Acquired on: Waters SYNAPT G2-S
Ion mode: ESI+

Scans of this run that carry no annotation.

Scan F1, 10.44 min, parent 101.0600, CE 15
Top [over 60%]	101.370

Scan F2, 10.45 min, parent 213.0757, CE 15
Top [over 60%]	109.101, 114.130, 124.075, 144.080, 172.102, 196.137, 199.051
High [25 to 60%]	115.052, 115.087, 116.072, 120.125, 130.088, 132.071, 168.828

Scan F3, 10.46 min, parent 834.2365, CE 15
Top [over 60%]	281.052, 355.069
High [25 to 60%]	221.083, 266.997, 282.052, 283.048, 341.019, 357.066
Mid [5 to 25%]	147.067, 150.048, 207.030, 222.083, 222.088, 223.082, 226.050, 268.001, 268.991, 268.996, 284.050, 299.063, 326.966, 342.018, 343.014, 344.015, 356.066, 356.074, 358.067, 415.034, 416.036, 430.094, 431.087, 820.097, 834.237
Low [up to 5%]	225.079, 240.094, 362.993

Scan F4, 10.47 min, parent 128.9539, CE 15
Top [over 60%]	129.103

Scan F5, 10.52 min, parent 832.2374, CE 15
Top [over 60%]	281.050, 355.070
High [25 to 60%]	221.085, 266.998, 356.070, 357.068
Mid [5 to 25%]	147.067, 207.032, 221.081, 222.085, 223.078, 267.995, 268.007, 282.054, 283.050, 299.059, 326.966, 341.018, 358.070, 400.984, 415.038, 429.082, 832.245
Low [up to 5%]	224.068, 276.042, 328.966, 342.020, 343.023, 358.057, 401.978, 429.093, 430.094, 431.077, 489.059, 667.941, 832.229

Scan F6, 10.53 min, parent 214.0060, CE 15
Top [over 60%]	103.986, 107.073, 174.072, 186.051, 198.151, 214.008
High [25 to 60%]	115.054, 173.083

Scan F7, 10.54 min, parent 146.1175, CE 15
Top [over 60%]	105.954, 111.064, 121.297, 146.120

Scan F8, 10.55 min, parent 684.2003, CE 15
Top [over 60%]	341.017
High [25 to 60%]	207.032, 221.084, 342.017, 355.070, 429.089
Mid [5 to 25%]	147.067, 149.047, 209.028, 223.076, 265.021, 266.994, 267.001, 281.051, 282.055, 295.098, 324.979, 324.988, 343.014, 344.017, 356.070, 400.986, 415.032, 430.088, 431.088, 606.428, 684.204
Low [up to 5%]	148.067, 208.031, 222.089, 250.968, 267.998, 400.975, 401.988, 402.982, 475.005

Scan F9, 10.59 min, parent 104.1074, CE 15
Top [over 60%]	104.106

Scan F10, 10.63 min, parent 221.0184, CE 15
Top [over 60%]	134.847, 162.090, 189.064, 207.032, 207.151
High [25 to 60%]	120.939, 123.952, 136.046, 143.022, 145.190, 148.026, 149.108, 150.056, 150.094, 155.982, 163.103, 164.918, 164.935, 167.856, 176.129, 180.873, 186.075, 187.129, 189.020, 191.878, 192.783, 194.956, 204.112, 204.886, 206.007, 206.117, 211.790
Mid [5 to 25%]	137.036, 192.807

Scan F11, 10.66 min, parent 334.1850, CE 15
Top [over 60%]	109.065, 137.060, 184.967, 334.184
High [25 to 60%]	144.104
Mid [5 to 25%]	103.078, 104.041, 110.068, 111.046, 127.075, 128.951, 128.956, 133.101, 138.061, 138.185, 147.116, 154.186, 158.951, 180.075, 184.962, 202.977, 211.099, 211.261, 214.117, 237.143, 239.091, 240.272, 241.266, 241.276, 241.800, 258.105, 258.221, 279.089, 296.914, 305.860, 306.679

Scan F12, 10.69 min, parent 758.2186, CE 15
Top [over 60%]	281.051
High [25 to 60%]	341.016
Mid [5 to 25%]	147.065, 149.045, 207.033, 221.084, 221.089, 222.085, 266.995, 267.000, 282.044, 282.054, 283.048, 299.060, 324.988, 326.969, 327.964, 342.012, 342.021, 343.016, 355.067, 359.028, 400.980, 415.036, 416.035, 429.090, 431.086, 503.106, 504.103, 758.209
Low [up to 5%]	208.028, 225.042, 267.998, 326.957, 430.087, 758.226

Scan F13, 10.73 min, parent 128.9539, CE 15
Top [over 60%]	114.266

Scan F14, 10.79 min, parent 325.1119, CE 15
Top [over 60%]	133.081, 145.052, 184.072, 185.090, 245.058, 267.047
High [25 to 60%]	109.027, 119.009, 126.000, 131.977, 137.107, 145.161, 146.999, 156.964, 160.114, 170.077, 181.105, 189.230, 199.128, 203.864, 230.156, 239.949, 241.153, 243.194, 253.132, 266.226, 267.037, 276.233, 279.098, 294.942, 296.932, 302.020, 308.962
Mid [5 to 25%]	101.021, 179.020, 311.198

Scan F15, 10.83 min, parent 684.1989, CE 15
Top [over 60%]	341.018
High [25 to 60%]	266.998, 281.051, 342.018, 429.087
Mid [5 to 25%]	147.066, 149.045, 207.029, 207.035, 221.081, 221.087, 222.085, 268.000, 324.986, 343.016, 355.060, 355.070, 356.068, 357.068, 359.025, 360.029, 402.979, 430.086, 431.087, 684.201
Low [up to 5%]	187.053, 208.031, 225.045, 283.048, 299.060, 325.986, 343.955, 400.987, 474.998, 613.743, 632.986

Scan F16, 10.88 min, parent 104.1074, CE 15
Top [over 60%]	104.106
Mid [5 to 25%]	104.102

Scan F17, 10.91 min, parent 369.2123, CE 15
Top [over 60%]	241.155, 369.212
High [25 to 60%]	324.188
Mid [5 to 25%]	128.958, 164.921, 196.096, 228.023, 242.156, 252.077, 266.994, 268.262, 352.182, 352.191, 353.185
Low [up to 5%]	108.134, 110.096, 116.107, 118.070, 119.085, 124.902, 128.106, 144.102, 149.014, 178.040, 185.102, 236.748, 250.968, 284.016, 302.175, 324.198, 324.683, 325.190, 325.199, 326.958, 348.245, 357.698

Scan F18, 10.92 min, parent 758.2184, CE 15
Top [over 60%]	281.051
High [25 to 60%]	147.066, 221.084, 341.017
Mid [5 to 25%]	149.047, 207.032, 267.000, 282.048, 282.055, 283.048, 326.964, 327.964, 342.017, 343.012, 355.070, 357.067, 415.029, 415.041, 416.032, 429.086, 430.090, 503.105, 505.106, 758.208, 758.220
Low [up to 5%]	208.030, 223.084, 265.022, 268.995, 284.046, 324.986, 342.009, 343.023, 356.073, 417.030, 504.103

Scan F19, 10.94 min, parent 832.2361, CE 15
Top [over 60%]	355.069
High [25 to 60%]	221.085, 281.051, 341.018
Mid [5 to 25%]	147.067, 149.047, 207.033, 222.088, 267.000, 282.049, 282.056, 326.965, 342.017, 343.014, 356.064, 356.073, 357.065, 401.985, 415.035, 429.088, 832.235
Low [up to 5%]	208.037, 222.081, 223.080, 225.041, 268.001, 268.998, 283.050, 295.100, 299.062, 400.982, 430.086, 503.116, 577.125, 660.344, 810.824

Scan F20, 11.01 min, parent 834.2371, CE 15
Top [over 60%]	221.085, 281.051, 355.069
High [25 to 60%]	207.035, 223.078, 266.999, 282.051, 341.016, 356.072, 357.066
Mid [5 to 25%]	147.067, 149.062, 208.030, 208.036, 209.031, 222.086, 222.091, 268.001, 283.048, 326.967, 327.968, 330.835, 342.014, 342.022, 344.019, 356.063, 358.067, 400.982, 415.041, 416.026, 417.033, 431.083, 503.106, 505.109, 779.024, 834.238

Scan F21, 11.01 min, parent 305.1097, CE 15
Top [over 60%]	212.236
High [25 to 60%]	126.026, 159.006, 164.921, 185.095
Mid [5 to 25%]	112.088, 116.062, 117.075, 126.023, 127.034, 128.030, 129.028, 131.997, 152.082, 157.994, 162.090, 175.119, 199.092, 200.105, 216.102, 218.076, 222.955, 232.132, 235.147, 238.948, 246.151, 250.059, 250.969, 251.097, 253.155, 253.944, 260.172, 262.180, 275.176, 287.189, 299.157

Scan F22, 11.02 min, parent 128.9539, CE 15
Top [over 60%]	128.066

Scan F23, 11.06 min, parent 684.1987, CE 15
Top [over 60%]	341.017
High [25 to 60%]	207.033, 221.085, 266.997, 281.051, 342.017, 429.087, 430.091
Mid [5 to 25%]	147.065, 208.034, 222.085, 267.003, 281.058, 295.103, 324.984, 326.985, 343.015, 344.013, 355.064, 355.071, 356.066, 357.068, 359.025, 400.984, 401.982, 430.076, 431.088, 684.195
Low [up to 5%]	149.043, 223.065, 225.040, 239.089, 282.049, 286.013, 402.977, 415.033

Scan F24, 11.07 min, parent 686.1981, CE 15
Top [over 60%]	207.033, 208.032, 221.086, 341.017, 356.067, 357.067, 431.086
High [25 to 60%]	267.000, 281.051, 282.050, 325.987, 341.011, 342.015, 342.023, 343.011, 355.072, 430.085, 432.088
Mid [5 to 25%]	147.068, 209.032, 222.087, 225.043, 266.995, 267.998, 268.007, 268.992, 282.062, 324.981, 343.017, 344.013, 402.979, 429.084, 429.092, 430.095, 542.506, 686.191

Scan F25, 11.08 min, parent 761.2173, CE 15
Top [over 60%]	281.051, 282.051
High [25 to 60%]	147.066, 221.086, 283.048, 341.020, 342.015, 343.014
Mid [5 to 25%]	133.018, 148.066, 149.043, 207.030, 207.036, 222.089, 266.999, 268.997, 283.056, 284.047, 299.065, 325.990, 326.963, 328.969, 341.012, 345.010, 355.068, 355.074, 356.070, 357.067, 417.036, 431.084, 432.085, 504.102, 505.104, 507.102, 699.430, 761.222

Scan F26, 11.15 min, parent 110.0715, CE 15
Top [over 60%]	110.075

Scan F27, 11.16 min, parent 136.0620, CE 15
Top [over 60%]	119.034

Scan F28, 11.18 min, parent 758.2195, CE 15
Top [over 60%]	281.050
High [25 to 60%]	147.066, 207.032, 221.085, 282.052, 341.018
Mid [5 to 25%]	149.046, 266.999, 283.046, 326.961, 326.969, 342.019, 343.015, 355.070, 356.067, 415.038, 416.037, 429.088, 430.092, 431.084, 503.105, 503.114, 504.109, 505.100, 758.216
Low [up to 5%]	148.065, 149.061, 209.013, 209.029, 222.085, 265.018, 267.995, 283.055, 324.986, 327.965, 417.037

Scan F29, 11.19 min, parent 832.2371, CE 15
Top [over 60%]	281.050, 355.070
High [25 to 60%]	221.084, 266.999, 341.017, 356.069
Mid [5 to 25%]	147.066, 149.045, 207.033, 222.084, 222.089, 267.997, 282.052, 283.048, 324.988, 326.960, 342.016, 357.068, 415.035, 429.084, 832.239
Low [up to 5%]	148.071, 265.022, 283.055, 327.974, 357.059, 376.139, 398.014, 400.985, 401.986, 416.039, 430.086, 489.053, 503.099, 503.107, 504.105

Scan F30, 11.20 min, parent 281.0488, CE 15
Top [over 60%]	198.916, 198.922, 248.987, 250.964, 281.053
High [25 to 60%]	157.087, 160.984, 165.103, 166.826, 179.043, 179.141, 182.911, 184.963, 188.003, 190.110, 193.135, 194.960, 200.913, 201.045, 201.199, 202.052, 205.012, 206.994, 222.937, 240.208, 249.989, 250.971, 251.966, 266.999, 267.026
Mid [5 to 25%]	142.155, 162.089, 183.908, 215.064, 221.196, 231.008

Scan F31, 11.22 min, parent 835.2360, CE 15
Top [over 60%]	281.051, 355.071, 356.068
High [25 to 60%]	147.065, 221.086, 223.083, 282.052, 283.045, 341.015, 355.064, 357.060, 357.067, 357.074, 358.069
Mid [5 to 25%]	149.046, 207.029, 209.027, 221.081, 222.087, 266.998, 267.994, 268.002, 278.308, 282.060, 283.030, 283.060, 284.047, 342.015, 343.009, 343.017, 359.061, 391.383, 400.988, 402.980, 416.035, 429.091

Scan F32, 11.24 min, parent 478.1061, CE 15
Top [over 60%]	380.129
Mid [5 to 25%]	142.086, 147.023, 259.108, 259.114, 261.129, 293.097, 381.125, 381.137, 382.129, 383.126
Low [up to 5%]	100.077, 101.019, 113.062, 130.033, 130.088, 151.984, 156.035, 157.044, 157.110, 159.059, 169.059, 173.039, 174.024, 183.112, 184.097, 202.885, 298.041, 299.045, 335.110, 385.231, 444.729, 460.953

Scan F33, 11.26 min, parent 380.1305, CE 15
Top [over 60%]	380.131
High [25 to 60%]	113.059, 147.023, 149.078, 173.041, 217.082, 222.086, 259.118, 293.093, 342.031, 354.271, 364.318
Mid [5 to 25%]	115.031, 127.052, 130.088, 139.099, 143.088, 147.018, 149.068, 157.110, 169.062, 176.130, 177.053, 183.097, 202.880, 204.136, 214.086, 215.081, 224.166, 261.130, 268.165, 280.179, 291.083, 293.105, 312.169, 363.105

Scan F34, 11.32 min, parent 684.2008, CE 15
Top [over 60%]	341.017
High [25 to 60%]	207.032, 221.086, 266.998, 343.016, 355.070, 429.088
Mid [5 to 25%]	147.066, 149.046, 222.085, 281.052, 324.985, 342.012, 342.019, 356.069, 357.071, 400.980, 402.979, 430.084, 430.096, 431.081, 684.195
Low [up to 5%]	151.163, 208.027, 209.036, 225.042, 268.996, 282.057, 295.104, 326.986, 339.039, 356.080, 449.295, 475.000, 489.050, 557.268

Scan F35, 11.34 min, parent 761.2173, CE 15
Top [over 60%]	281.051, 283.047
High [25 to 60%]	207.031, 221.083, 282.051, 284.048, 341.017, 343.015
Mid [5 to 25%]	147.065, 150.043, 221.097, 222.084, 223.087, 265.021, 267.001, 326.964, 328.959, 341.008, 342.007, 342.017, 345.008, 357.061, 357.078, 402.978, 415.034, 416.038, 417.032, 417.372, 429.089, 430.087, 431.086, 432.084, 503.104, 505.109, 505.121, 761.218

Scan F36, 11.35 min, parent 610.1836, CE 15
Top [over 60%]	267.001, 281.050, 355.072
High [25 to 60%]	147.065, 149.047, 221.084, 267.996, 355.063, 356.069, 357.071
Mid [5 to 25%]	160.006, 166.087, 188.054, 207.032, 222.084, 235.068, 248.980, 265.026, 268.986, 283.047, 293.096, 300.060, 328.958, 357.062, 367.692, 385.953, 400.977, 402.983, 403.103, 415.037, 416.663, 487.500, 527.281, 532.974, 538.145, 566.053

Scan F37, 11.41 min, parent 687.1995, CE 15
Top [over 60%]	267.000, 342.013, 343.016
High [25 to 60%]	147.067, 221.084, 223.080, 223.088, 283.049, 341.018, 357.070, 431.086, 482.226
Mid [5 to 25%]	207.033, 208.035, 210.027, 222.090, 259.114, 268.993, 281.045, 283.260, 326.970, 326.983, 328.928, 341.010, 342.026, 344.015, 400.983, 418.179, 429.086, 432.083, 538.287, 582.234, 585.274, 598.307, 655.108, 687.191

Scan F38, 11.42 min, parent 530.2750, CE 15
Top [over 60%]	185.093
High [25 to 60%]	129.104, 155.082, 208.114, 256.129, 327.167, 329.145
Mid [5 to 25%]	112.959, 115.088, 145.100, 156.084, 177.100, 181.102, 184.113, 186.125, 191.088, 200.060, 226.116, 229.974, 230.150, 234.119, 248.137, 256.098, 287.171, 298.159, 301.150, 323.171, 346.975, 349.693, 419.228, 448.223, 464.745, 495.412, 520.163, 521.769, 530.270

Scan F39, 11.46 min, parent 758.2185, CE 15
Top [over 60%]	281.050
High [25 to 60%]	221.083, 282.051, 341.018
Mid [5 to 25%]	147.066, 148.066, 149.044, 207.033, 208.035, 267.001, 283.049, 284.049, 326.966, 342.015, 355.069, 356.074, 415.035, 416.035, 429.089, 430.086, 503.107, 504.110, 758.217
Low [up to 5%]	222.084, 222.093, 225.043, 265.019, 324.983, 327.963, 328.965, 342.023, 343.013, 375.821, 400.985, 431.080, 504.099

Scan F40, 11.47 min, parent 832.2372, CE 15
Top [over 60%]	281.052, 355.069
High [25 to 60%]	221.085, 266.999, 356.071
Mid [5 to 25%]	147.066, 149.046, 207.032, 222.084, 282.053, 283.046, 326.966, 327.964, 341.010, 341.018, 343.016, 357.067, 400.981, 400.993, 415.037, 429.088, 832.236
Low [up to 5%]	223.079, 265.017, 267.996, 268.999, 282.044, 342.018, 356.061, 358.068, 401.983, 416.042, 431.087, 437.119, 504.112, 780.241
